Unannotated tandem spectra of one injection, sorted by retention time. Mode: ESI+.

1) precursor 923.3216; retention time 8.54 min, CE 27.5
# VS, over 50%
184.0732
# S, 20 to 50%
70.9409 86.8940 235.9468 335.2563 337.2729 516.5159 852.2632
# M, 5 to 20%
67.0544 73.0715 78.8713

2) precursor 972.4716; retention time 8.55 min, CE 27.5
# VS, over 50%
88.1119

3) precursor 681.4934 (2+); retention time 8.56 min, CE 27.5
# VS, over 50%
89.0595 133.0856
# S, 20 to 50%
177.1119
# M, 5 to 20%
57.0701 59.0493 71.0856 73.0647 85.1009 87.0441 97.1013 117.0907 199.1246 221.1386
# W, up to 5%
713.9861

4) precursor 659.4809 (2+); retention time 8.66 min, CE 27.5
# VS, over 50%
89.0596 133.0857
# S, 20 to 50%
177.1115
# M, 5 to 20%
57.0701 71.0855 73.0648 85.1011 87.0439 117.0907 155.0986 199.1249

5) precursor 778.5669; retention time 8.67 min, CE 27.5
# VS, over 50%
184.0728 215.1272 309.2781
# W, up to 5%
259.1540

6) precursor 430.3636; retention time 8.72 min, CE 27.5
# VS, over 50%
311.2927
# S, 20 to 50%
60.0810 102.1276 108.0968

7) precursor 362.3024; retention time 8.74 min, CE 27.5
# VS, over 50%
362.3020
# W, up to 5%
62.0061 90.9770 266.8948 280.9182 297.8894 316.0045

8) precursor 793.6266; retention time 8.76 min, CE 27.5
# VS, over 50%
81.0184 250.1772
# S, 20 to 50%
94.0263 184.0729 221.1745 236.1617 266.1715
# M, 5 to 20%
150.0885 164.1046 178.1196 192.1358 206.1510 220.1668 248.1615

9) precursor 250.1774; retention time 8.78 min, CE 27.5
# VS, over 50%
250.1773
# M, 5 to 20%
210.0730
# W, up to 5%
145.0494 164.9303

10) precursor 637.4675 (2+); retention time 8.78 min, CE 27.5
# VS, over 50%
89.0596 133.0857
# S, 20 to 50%
177.1114
# M, 5 to 20%
57.0702 71.0855 73.0645 83.0853 85.1010 87.0441 117.0907 124.0807 146.0933
# W, up to 5%
131.0705 277.3644

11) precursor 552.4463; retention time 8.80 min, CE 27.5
# VS, over 50%
184.0730
# S, 20 to 50%
297.2781
# M, 5 to 20%
104.1068

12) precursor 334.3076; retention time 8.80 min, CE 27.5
# VS, over 50%
69.0697 73.9702 115.0755 164.9306 250.9388 268.9117 294.0263 334.3066

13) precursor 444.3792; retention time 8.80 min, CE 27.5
# VS, over 50%
59.0607

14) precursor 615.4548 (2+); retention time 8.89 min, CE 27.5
# VS, over 50%
89.0595 133.0857
# S, 20 to 50%
177.1115
# M, 5 to 20%
57.0701 71.0858 73.0647 80.0543 85.1011 87.0439 91.8086 97.1009 102.0675 124.0804 221.1384

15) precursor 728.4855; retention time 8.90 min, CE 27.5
# VS, over 50%
184.0730

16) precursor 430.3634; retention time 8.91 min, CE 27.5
# VS, over 50%
311.2938
# S, 20 to 50%
60.0809 88.1118 218.9574

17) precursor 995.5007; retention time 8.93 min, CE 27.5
# VS, over 50%
274.9688 337.2725 611.2374
# S, 20 to 50%
256.9584 385.2722
# M, 5 to 20%
81.0700 94.8637 195.0023 330.9973 460.9160 522.7991 568.2784 625.9562

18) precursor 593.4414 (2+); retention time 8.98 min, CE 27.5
# VS, over 50%
89.0596 133.0857
# S, 20 to 50%
177.1117
# M, 5 to 20%
57.0701 71.0855 73.0647 85.1010 87.0440 117.0904 184.0725 199.1245 221.1377
# W, up to 5%
102.0672 168.1059

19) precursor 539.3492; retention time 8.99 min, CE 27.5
# VS, over 50%
539.3474
# M, 5 to 20%
184.0727
# W, up to 5%
59.9244 59.9272 104.1068 142.1577 164.9290 309.3814 322.9579 409.2824

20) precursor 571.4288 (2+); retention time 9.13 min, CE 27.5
# VS, over 50%
89.0596 133.0858
# S, 20 to 50%
177.1117
# M, 5 to 20%
57.0702 71.0856 85.1011 87.0439 102.0675
# W, up to 5%
73.0647 97.1007

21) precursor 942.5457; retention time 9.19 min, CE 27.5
# VS, over 50%
337.2725
# M, 5 to 20%
311.2948
# W, up to 5%
81.0697 109.1008

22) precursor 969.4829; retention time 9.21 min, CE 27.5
# VS, over 50%
278.9394 337.2729
# S, 20 to 50%
296.9500 633.2160
# M, 5 to 20%
124.0811 198.9723 455.1059 615.2015 620.1740 623.9378 634.9736 699.8202 787.8766 921.2590

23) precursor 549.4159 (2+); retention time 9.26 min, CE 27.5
# VS, over 50%
89.0596 133.0854
# S, 20 to 50%
177.1118
# M, 5 to 20%
57.0703 71.0855 85.1011 87.0438 155.0985 221.1379
# W, up to 5%
73.0648 117.0913 229.5330 351.2215 372.8860

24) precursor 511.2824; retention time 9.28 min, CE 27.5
# VS, over 50%
142.9383
# M, 5 to 20%
89.0595 370.3383

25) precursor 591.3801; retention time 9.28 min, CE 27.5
# VS, over 50%
591.3790
# W, up to 5%
60.9758 77.1006 102.1277 104.1065 126.0453 399.6915 573.3654

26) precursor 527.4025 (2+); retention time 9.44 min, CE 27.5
# VS, over 50%
89.0595 133.0856
# S, 20 to 50%
71.0855 158.9123 177.1116
# M, 5 to 20%
57.0701 85.1011 87.0438 97.1008 102.1278 155.0987 221.1373
# W, up to 5%
99.1165 963.6363

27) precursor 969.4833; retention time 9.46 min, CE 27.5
# VS, over 50%
278.9400 337.2726 461.1986 633.2163
# M, 5 to 20%
81.0700 111.9692 126.1631 188.9076 198.9730 202.1715 324.8967 502.4316 615.2015 645.6824

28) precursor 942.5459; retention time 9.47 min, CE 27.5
# VS, over 50%
337.2727

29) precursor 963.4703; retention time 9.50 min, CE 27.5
# VS, over 50%
473.1975
# S, 20 to 50%
609.1852
# M, 5 to 20%
151.0197 199.1328 290.9415 298.9244 308.9438 309.2774 337.2724 340.6815 455.1921 604.0056 613.5948 627.2091

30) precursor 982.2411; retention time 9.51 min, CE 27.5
# VS, over 50%
340.0038
# M, 5 to 20%
121.9447 135.0516 175.0325 204.1797 262.2146 283.7017 359.4434 465.8706 965.2902

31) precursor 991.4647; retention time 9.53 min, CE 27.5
# VS, over 50%
198.9733 461.2016 637.1841
# M, 5 to 20%
450.1454 478.4424 545.6489 792.9514 820.1638

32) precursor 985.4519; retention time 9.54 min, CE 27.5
# VS, over 50%
631.1713
# S, 20 to 50%
294.9146
# M, 5 to 20%
57.0135 100.0119 200.8722 505.3495 649.1903 697.5441 746.6582

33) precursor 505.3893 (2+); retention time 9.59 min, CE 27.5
# VS, over 50%
89.0596 133.0856
# S, 20 to 50%
177.1113
# M, 5 to 20%
57.0702 71.0855 85.1012 87.0438 124.0806 155.0986 168.1073 199.1244
# W, up to 5%
130.5375 221.1374 387.0998

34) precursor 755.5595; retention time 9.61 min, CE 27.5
# VS, over 50%
126.0216
# S, 20 to 50%
337.2527 355.2620 462.2650 480.2773
# M, 5 to 20%
184.0725

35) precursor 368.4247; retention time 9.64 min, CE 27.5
# VS, over 50%
368.4241

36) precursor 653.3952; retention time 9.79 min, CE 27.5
# VS, over 50%
261.1259 555.4169
# M, 5 to 20%
184.0962 243.1147
# W, up to 5%
159.0584 359.1012

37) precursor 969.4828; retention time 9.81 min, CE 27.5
# VS, over 50%
461.2032
# S, 20 to 50%
198.9742 553.2509 615.2053
# M, 5 to 20%
278.9404 337.2735
# W, up to 5%
633.2187

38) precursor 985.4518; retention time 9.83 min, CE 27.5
# VS, over 50%
477.1762 631.1713
# M, 5 to 20%
132.0400 202.0624 341.2590 569.2229 673.5782

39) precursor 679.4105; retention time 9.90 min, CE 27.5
# VS, over 50%
261.1260 581.4335
# M, 5 to 20%
159.0586 175.0530 183.0414 184.0961 359.1031
# W, up to 5%
142.0862 243.1161 433.9603 625.4634

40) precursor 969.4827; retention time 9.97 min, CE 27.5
# VS, over 50%
461.2030
# S, 20 to 50%
198.9738 337.2727 615.2029
# M, 5 to 20%
278.9402 342.2679 363.2901 553.2470
# W, up to 5%
50.9617 135.9103 176.8578 176.8875 191.8761 441.9749

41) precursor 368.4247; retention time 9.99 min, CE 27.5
# VS, over 50%
368.4240
# W, up to 5%
51.0762 75.0022 90.9763 101.0595 103.8627 109.0464 147.0648 180.9036 200.0053 206.1205 214.0442 232.0539 327.8484

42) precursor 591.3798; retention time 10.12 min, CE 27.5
# VS, over 50%
591.3785
# W, up to 5%
50.9340 112.9946 190.1153 203.2223 461.3124 573.3715

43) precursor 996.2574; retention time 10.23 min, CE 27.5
# VS, over 50%
340.0027
# M, 5 to 20%
50.0708 237.2221 417.9892 952.8997

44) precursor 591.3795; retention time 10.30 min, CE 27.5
# VS, over 50%
591.3788
# W, up to 5%
57.0340 63.9244 64.0846 117.0548 121.1011 135.1161 385.2720 386.2756 461.3174 494.7857

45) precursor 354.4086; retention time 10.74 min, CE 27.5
# VS, over 50%
354.4084
# W, up to 5%
103.0751

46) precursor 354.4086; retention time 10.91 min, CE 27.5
# VS, over 50%
354.4085
# W, up to 5%
103.0752 294.0258

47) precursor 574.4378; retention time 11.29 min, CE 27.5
# VS, over 50%
102.1276

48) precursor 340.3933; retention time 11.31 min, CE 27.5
# VS, over 50%
340.3930
# W, up to 5%
71.0854 83.9213 85.1009 88.0869 90.9763 109.8621 265.3160 300.1858

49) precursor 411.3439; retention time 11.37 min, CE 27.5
# VS, over 50%
411.3436
# W, up to 5%
128.1068 248.2071 310.3118 371.1622 402.4642

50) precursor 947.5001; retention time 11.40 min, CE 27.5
# VS, over 50%
349.0054
# M, 5 to 20%
95.0854 195.0023 309.2790 599.5093
# W, up to 5%
81.0699 109.1012 330.9939

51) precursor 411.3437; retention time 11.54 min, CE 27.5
# VS, over 50%
411.3435
# W, up to 5%
128.1068 175.8955 179.1013 228.1873 298.7309 310.2968 327.8808 375.1145

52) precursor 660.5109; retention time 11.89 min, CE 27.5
# VS, over 50%
184.0730
# W, up to 5%
86.0961

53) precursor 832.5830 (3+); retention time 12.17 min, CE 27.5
# VS, over 50%
184.0729
# S, 20 to 50%
355.0686
# M, 5 to 20%
299.0606

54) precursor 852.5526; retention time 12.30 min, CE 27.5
# VS, over 50%
184.0730
# W, up to 5%
185.0767

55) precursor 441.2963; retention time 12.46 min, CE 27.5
# VS, over 50%
441.2941
# M, 5 to 20%
65.0966 77.9227 129.1384 214.0453 260.0177 315.1541 376.8285
# W, up to 5%
68.9636

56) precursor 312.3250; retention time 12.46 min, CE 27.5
# VS, over 50%
312.3255
# M, 5 to 20%
164.9297
# W, up to 5%
57.0703 90.9765 107.9667 144.0820 203.9492

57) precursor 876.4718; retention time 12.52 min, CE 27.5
# VS, over 50%
184.0727 485.2011 789.4456
# M, 5 to 20%
86.0964 185.0360 273.8787 345.3261 413.1872 480.0889 515.9424 577.5175 603.5291 682.8297 706.2697

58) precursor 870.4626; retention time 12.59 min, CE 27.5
# VS, over 50%
184.0730 479.1862
# S, 20 to 50%
223.9710
# M, 5 to 20%
50.9370 90.9813 216.7748 451.0980 497.1953 651.0873 777.8956 842.2281

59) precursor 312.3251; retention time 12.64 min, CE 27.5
# VS, over 50%
312.3254
# W, up to 5%
57.0700 86.1138 87.0717 90.9764 98.9841 107.9665 164.9297

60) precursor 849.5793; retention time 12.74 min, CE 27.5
# VS, over 50%
184.0731
# S, 20 to 50%
146.9816 666.5126 667.4650
# M, 5 to 20%
86.0964 185.0770 665.5102

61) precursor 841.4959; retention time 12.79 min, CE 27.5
# VS, over 50%
184.0729 195.0026
# S, 20 to 50%
669.4815
# M, 5 to 20%
658.4855
# W, up to 5%
86.0962 176.9914 185.0755 294.0748 601.7589 611.0699

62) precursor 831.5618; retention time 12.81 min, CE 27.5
# VS, over 50%
184.0730
# S, 20 to 50%
185.0767
# M, 5 to 20%
186.0774
# W, up to 5%
86.0964

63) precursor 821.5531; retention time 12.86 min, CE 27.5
# VS, over 50%
184.0729
# M, 5 to 20%
185.0765 337.2719 387.2879
# W, up to 5%
86.0962

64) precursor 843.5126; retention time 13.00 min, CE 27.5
# VS, over 50%
184.0729
# S, 20 to 50%
120.9659 339.2894 385.2730 407.2541 505.2327
# M, 5 to 20%
86.0963 459.2458
# W, up to 5%
236.1311 286.9207 378.0961 395.0250 444.1314 758.0668

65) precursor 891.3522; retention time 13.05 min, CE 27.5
# VS, over 50%
891.3577
# M, 5 to 20%
55.0018 60.9213 74.8867 159.9906 184.0724 184.0920 330.9850 415.1399 702.0356 749.2529

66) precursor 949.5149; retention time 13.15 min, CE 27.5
# VS, over 50%
349.0053
# M, 5 to 20%
95.0851 195.0013 256.9564 330.9924 348.9665 601.5195
# W, up to 5%
176.9921 361.1713 699.8735

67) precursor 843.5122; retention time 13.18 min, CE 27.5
# VS, over 50%
184.0730
# S, 20 to 50%
120.9658 339.2883 407.2544 505.2309
# M, 5 to 20%
385.2737 459.2487
# W, up to 5%
86.0960 361.2684

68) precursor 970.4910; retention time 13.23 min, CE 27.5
# VS, over 50%
102.1276
# W, up to 5%
60.0809

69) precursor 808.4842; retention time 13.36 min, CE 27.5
# VS, over 50%
184.0730
# S, 20 to 50%
667.4688
# M, 5 to 20%
120.9660 164.0080 185.0763 186.0780

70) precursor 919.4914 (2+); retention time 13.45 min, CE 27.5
# VS, over 50%
204.0860 264.2690 274.0912
# S, 20 to 50%
91.8091 186.0755
# M, 5 to 20%
63.3477 70.6725 82.5620 162.1121 167.0335 275.4804 292.1023 548.5363 1413.9131

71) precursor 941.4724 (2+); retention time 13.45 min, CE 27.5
# VS, over 50%
314.0833
# M, 5 to 20%
56.6684 57.5926 58.9662 91.8089 106.2687 172.9653 263.8379 399.2123 403.0383 480.0626 838.5649 850.2930 1641.6875

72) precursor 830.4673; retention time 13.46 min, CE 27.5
# VS, over 50%
184.0729

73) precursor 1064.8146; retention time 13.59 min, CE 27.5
# VS, over 50%
309.2776
# S, 20 to 50%
307.2610
# M, 5 to 20%
95.0853 185.9398 596.0714

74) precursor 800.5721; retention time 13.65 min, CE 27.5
# VS, over 50%
146.9814 617.4523
# S, 20 to 50%
86.0963 184.0729
# M, 5 to 20%
595.4713 618.4557 741.4429
# W, up to 5%
513.2343

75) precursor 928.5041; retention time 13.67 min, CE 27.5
# VS, over 50%
286.9879 509.2021 841.4661
# S, 20 to 50%
86.0960 513.2324
# M, 5 to 20%
139.1647 184.0729 234.7789 350.3020 363.6946 511.1866

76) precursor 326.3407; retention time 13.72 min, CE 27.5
# VS, over 50%
326.3411
# S, 20 to 50%
98.9840
# M, 5 to 20%
174.9917
# W, up to 5%
74.0600 116.9944

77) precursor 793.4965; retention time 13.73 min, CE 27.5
# VS, over 50%
184.0729 195.0025
# W, up to 5%
599.5021 621.4839

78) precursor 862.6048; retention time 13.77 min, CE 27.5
# VS, over 50%
184.0730
# W, up to 5%
86.0964

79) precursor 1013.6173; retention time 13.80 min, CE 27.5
# VS, over 50%
643.4677
# S, 20 to 50%
86.0963 146.9817 767.4604
# M, 5 to 20%
184.0725 286.9893 621.4791 708.6978 931.0361
# W, up to 5%
194.7708 231.9063 532.6178

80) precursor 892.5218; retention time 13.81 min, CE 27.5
# VS, over 50%
86.0963 162.9555
# M, 5 to 20%
184.0729 833.4482

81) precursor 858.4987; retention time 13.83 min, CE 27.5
# VS, over 50%
184.0730
# S, 20 to 50%
185.0765 186.0775
# M, 5 to 20%
86.0962 120.9656 164.0078 717.4843

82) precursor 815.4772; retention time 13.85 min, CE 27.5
# VS, over 50%
184.0729 198.9740
# M, 5 to 20%
86.0962 146.9814 216.9851 339.2899 340.2912 643.4669 815.4768

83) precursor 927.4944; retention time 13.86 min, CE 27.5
# VS, over 50%
286.9895
# M, 5 to 20%
95.0854 146.9823 643.4692 649.5130 650.5215

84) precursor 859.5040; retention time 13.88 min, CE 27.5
# VS, over 50%
120.9660 164.0078 184.0730 718.4883
# M, 5 to 20%
80.1023 89.9718 115.0268 140.0898 185.0760 186.0773 224.7948 350.1438 717.4824 732.1243

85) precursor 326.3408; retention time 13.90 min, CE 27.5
# VS, over 50%
326.3411
# M, 5 to 20%
98.9840
# W, up to 5%
74.0599 116.9946 174.9923

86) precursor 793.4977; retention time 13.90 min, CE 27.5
# VS, over 50%
184.0730 195.0026
# M, 5 to 20%
185.0768 599.5021 621.4830

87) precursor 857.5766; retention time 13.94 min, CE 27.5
# VS, over 50%
184.0731
# S, 20 to 50%
185.0767
# M, 5 to 20%
86.0963 186.0772
# W, up to 5%
164.0083 717.4820

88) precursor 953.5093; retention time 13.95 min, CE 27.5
# VS, over 50%
286.9896
# M, 5 to 20%
77.0028 138.1137 140.9407 146.9825 466.8878 552.0260 644.4738 814.8207 859.1506 915.3816 953.5020
# W, up to 5%
195.1284 394.9886

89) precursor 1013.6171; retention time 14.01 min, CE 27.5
# VS, over 50%
643.4714
# S, 20 to 50%
86.0962 146.9816
# M, 5 to 20%
99.0152 199.1762 229.8269 621.4869 767.4519 786.4914

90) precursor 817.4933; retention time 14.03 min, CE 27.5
# VS, over 50%
184.0729 817.4921
# M, 5 to 20%
124.9376 185.0771 186.8956 247.0250 282.2075 461.2034 463.2177 479.2133 481.2284 491.5459 724.6282 749.9958

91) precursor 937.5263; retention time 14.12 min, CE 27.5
# VS, over 50%
146.9815 669.4838
# S, 20 to 50%
86.0963 793.4767
# M, 5 to 20%
184.0726 329.2200 590.5330 613.0648 647.5046 667.7509 852.5630

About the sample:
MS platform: Thermo Q Exactive Orbitrap
Method: positive mode
Run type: pooled QC
This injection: sample source: Heart; chromatography: Reversed phase; Imtakt Cadenza CD-C18 (150 x 2.1mm, 3um); material: Heart; treatment: Control Diet
Study: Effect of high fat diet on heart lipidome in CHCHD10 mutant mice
